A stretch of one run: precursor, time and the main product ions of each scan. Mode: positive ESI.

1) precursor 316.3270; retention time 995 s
70.0674 18
71.0880 7
87.0420 4
88.0780 68
89.0834 8
102.0990 3
104.0546 4
104.0724 3
106.0895 45
118.0878 3
161.0205 3
173.0906 3
213.1072 4
213.1235 4
236.1008 3
237.1152 4
237.1373 3
238.1196 4
249.0989 3
270.2902 3
298.3094 14
316.3244 100

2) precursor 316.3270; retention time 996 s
69.0770 2
70.0678 24
71.0707 4
88.0784 100
89.0798 3
92.0628 2
98.0931 2
102.0924 18
103.0972 4
106.0884 49
120.9150 6
156.0569 4
157.0889 3
213.1173 4
214.1019 2
215.0300 2
229.2795 3
237.1222 4
298.3134 23
299.3287 8
300.3116 9
316.3235 88

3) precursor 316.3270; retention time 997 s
70.0686 19
71.0909 5
85.1054 7
88.0791 75
89.0787 5
102.0929 8
106.0898 46
107.0939 5
120.0789 2
146.0836 2
173.9878 2
213.1245 4
252.2674 2
260.1078 3
260.2448 2
262.1087 5
267.7860 2
272.3046 2
296.2137 2
298.3163 32
300.3263 3
316.3246 100

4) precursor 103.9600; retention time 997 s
65.0416 10
77.0402 65
78.0363 12
79.0395 17
80.0483 12
80.0601 12
92.0523 100
93.0620 61

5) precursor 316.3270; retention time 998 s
60.0436 2
67.0559 2
70.0683 20
71.0865 4
85.1021 5
88.0785 100
89.0817 3
100.0760 2
102.0970 7
106.0887 50
120.0828 2
213.1090 5
255.2910 2
272.2933 5
275.0684 4
298.3114 27
316.3234 61

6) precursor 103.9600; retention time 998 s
65.0426 66
65.8873 7
66.0481 7
67.0454 13
77.0442 42
78.0384 28
80.0500 14
81.0719 6
92.0536 97
93.0595 100
93.0807 8

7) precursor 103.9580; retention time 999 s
65.0414 100
66.0353 8
66.0430 7
67.0429 17
67.0568 17
77.0400 36
78.0369 9
79.0559 28
80.0530 33
81.0608 8
81.0702 7
89.0411 8
91.0468 9
91.0632 11
92.0533 65
93.0604 78

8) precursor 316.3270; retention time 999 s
70.0690 25
71.0877 5
83.0872 3
88.0785 82
102.0949 29
106.0898 60
107.0908 2
144.9855 2
167.8434 2
191.1732 2
212.1120 2
213.1195 13
236.1111 5
237.1254 3
238.1115 7
254.2884 4
263.1161 7
271.1048 2
278.1346 4
298.3145 39
298.3478 5
316.3275 100

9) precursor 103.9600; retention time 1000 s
65.0421 93
66.0458 5
67.0416 7
67.0572 8
77.0404 33
77.9959 8
78.0335 7
79.0566 25
80.0485 14
89.0399 6
91.0477 6
91.0557 9
92.0527 100
93.0611 72

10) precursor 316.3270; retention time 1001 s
70.0679 15
71.0877 3
85.1014 4
86.0617 2
88.0783 61
89.0824 3
92.0601 3
102.0940 17
103.0966 3
106.0884 83
107.0949 4
131.0964 2
178.9945 2
213.1192 3
254.2863 2
262.1282 2
272.2912 3
298.3144 32
299.3143 6
316.3275 100

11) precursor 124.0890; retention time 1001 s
66.0339 5
77.0404 10
83.0627 48
95.0737 5
107.0640 5
109.0742 10
124.0915 100

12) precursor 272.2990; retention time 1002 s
57.0699 9
71.0872 12
88.0804 18
90.0934 11
124.0863 8
132.0641 13
134.0696 7
148.0988 11
176.0713 7
191.8715 48
193.8680 34
198.0894 7
200.1105 7
209.8828 7
216.0805 9
227.8833 13
230.1400 18
231.1266 7
244.1324 7
254.2855 11
255.3004 7
272.3020 100

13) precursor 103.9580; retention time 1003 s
65.0441 8
67.0582 6
77.0406 27
78.0452 7
79.0533 6
80.0521 36
81.0735 7
89.0434 6
92.0527 100
93.0585 59

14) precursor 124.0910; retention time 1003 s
62.9747 5
66.0366 12
78.0325 6
83.0639 51
84.0431 6
84.0513 8
107.0581 5
107.0709 7
108.0681 6
124.0905 100

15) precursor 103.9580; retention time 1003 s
65.0395 58
65.0612 5
66.0478 5
67.0431 7
67.0565 16
77.0403 20
78.0397 5
79.0571 11
80.0524 18
89.0395 4
92.0517 100
93.0592 81

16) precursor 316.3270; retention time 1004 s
70.0685 19
71.0869 3
85.1077 4
88.0782 54
102.0947 28
102.1168 2
106.0894 65
107.0878 2
107.0938 2
107.1002 2
158.0762 3
170.0479 2
213.1199 9
236.1100 3
238.1278 3
254.2879 9
255.2908 5
278.1327 2
298.3136 29
299.3059 2
299.3221 3
316.3240 100

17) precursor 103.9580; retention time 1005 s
64.0295 8
65.0397 28
66.0329 31
66.0485 11
67.0458 10
67.0605 30
68.0515 8
71.8987 12
77.0405 27
78.0377 38
79.0531 9
79.0591 23
89.0384 8
92.0512 74
93.0579 100

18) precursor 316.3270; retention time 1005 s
70.0686 29
71.0676 8
71.0877 8
85.1031 7
88.0788 100
89.0795 4
102.0943 40
106.0884 74
107.0932 6
109.1349 3
118.9217 3
144.0893 4
198.0815 3
212.0961 5
213.1225 6
237.1104 4
238.1193 3
254.2908 16
272.2962 5
298.3138 29
299.3218 2
316.3256 91

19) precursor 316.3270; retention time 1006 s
57.0718 7
70.0679 40
71.0839 15
85.1027 9
88.0783 86
89.0796 9
102.0950 17
106.0895 58
107.0971 5
116.9083 4
129.0520 4
145.0855 4
165.0672 7
193.8670 8
213.1146 7
216.1042 5
255.2857 4
272.2815 4
278.1081 3
278.1435 6
298.3181 20
316.3238 100

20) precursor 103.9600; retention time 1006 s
65.0415 99
66.0482 13
67.0591 23
78.0356 7
80.0524 6
89.0414 7
92.0530 80
93.0233 8
93.0594 100

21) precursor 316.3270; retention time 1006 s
70.0677 26
71.0780 3
71.0910 3
85.1020 5
88.0780 100
90.9777 3
93.0774 7
102.0942 16
106.0898 36
107.0971 3
120.9137 3
132.0995 3
165.1117 4
168.0756 3
190.0129 3
212.1102 4
212.1287 3
213.1161 6
237.1143 4
272.3001 8
298.3175 27
316.3262 61

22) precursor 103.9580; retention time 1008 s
60.0039 18
65.0395 40
65.0822 41
77.0409 82
78.0505 20
79.0583 32
80.0524 65
92.0529 52
93.0591 100

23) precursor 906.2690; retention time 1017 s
73.0489 6
147.0681 26
149.0472 12
207.0361 22
221.0877 54
222.0880 6
225.0473 5
267.0019 29
268.0011 4
268.9806 6
281.0541 61
282.0558 8
324.9853 4
326.9691 7
341.0222 100
342.0220 20
343.0171 7
355.0732 40
356.0734 8
400.9882 11
415.0388 6
429.0911 12

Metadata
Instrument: Xevo G2 Q-Tof
Preparation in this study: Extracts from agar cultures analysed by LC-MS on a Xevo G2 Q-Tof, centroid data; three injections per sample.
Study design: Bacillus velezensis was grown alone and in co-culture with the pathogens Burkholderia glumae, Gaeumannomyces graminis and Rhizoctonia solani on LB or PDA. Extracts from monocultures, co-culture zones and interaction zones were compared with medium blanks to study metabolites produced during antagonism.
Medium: PDA
Run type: medium control
Data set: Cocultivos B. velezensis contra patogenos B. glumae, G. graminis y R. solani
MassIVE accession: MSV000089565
